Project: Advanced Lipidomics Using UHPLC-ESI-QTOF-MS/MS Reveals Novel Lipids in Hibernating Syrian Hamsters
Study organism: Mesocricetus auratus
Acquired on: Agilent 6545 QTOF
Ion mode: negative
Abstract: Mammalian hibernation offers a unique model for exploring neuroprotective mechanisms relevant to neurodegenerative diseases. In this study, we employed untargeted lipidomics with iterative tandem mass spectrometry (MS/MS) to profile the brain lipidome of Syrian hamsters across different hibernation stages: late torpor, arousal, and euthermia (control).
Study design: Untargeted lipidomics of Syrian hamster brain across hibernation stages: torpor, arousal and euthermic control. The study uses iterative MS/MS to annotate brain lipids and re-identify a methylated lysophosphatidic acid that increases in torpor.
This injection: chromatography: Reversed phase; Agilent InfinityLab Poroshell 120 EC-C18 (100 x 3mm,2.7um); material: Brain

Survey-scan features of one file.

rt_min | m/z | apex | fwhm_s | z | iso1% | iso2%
18.04 | 65.002 | 1.0e3 | 5 | - | - | -
18.04 | 149.979 | 9.9e2 | 4 | - | - | -
18.04 | 150.999 | 9.0e2 | 2 | - | - | -
18.04 | 171.066 | 1.2e3 | 5 | - | - | -
18.04 | 84.011 | 1.0e3 | 5 | - | - | -
18.05 | 111.005 | 1.4e3 | 7 | - | - | -
18.06 | 178.841 | 1.1e3 | 4 | - | - | -
18.06 | 184.944 | 1.3e3 | 4 | - | - | -
18.06 | 99.009 | 6.9e2 | 9 | - | - | -
18.09 | 110.007 | 7.6e2 | 5 | - | - | -
18.13 | 188.959 | 8.9e2 | 2 | - | - | -
18.16 | 133.014 | 1.3e3 | 13 | - | - | -
18.18 | 191.019 | 7.3e2 | 8 | - | - | -
18.19 | 282.955 | 5.8e2 | 4 | - | - | -
18.20 | 226.164 | 6.5e2 | 35 | - | - | -
18.22 | 115.003 | 6.6e2 | 18 | - | - | -
18.26 | 89.024 | 6.6e2 | 8 | - | - | -
18.40 | 410.985 | 5.8e2 | 42 | - | - | -
18.43 | 120.039 | 6.0e2 | 6 | - | - | -
18.47 | 96.974 | 1.3e3 | 22 | - | - | -
18.65 | 61.989 | 6.2e2 | 8 | - | - | -
18.82 | 210.960 | 6.2e2 | 4 | - | - | -
18.82 | 115.004 | 6.0e2 | 8 | - | - | -
18.96 | 191.019 | 5.8e2 | 15 | - | - | -
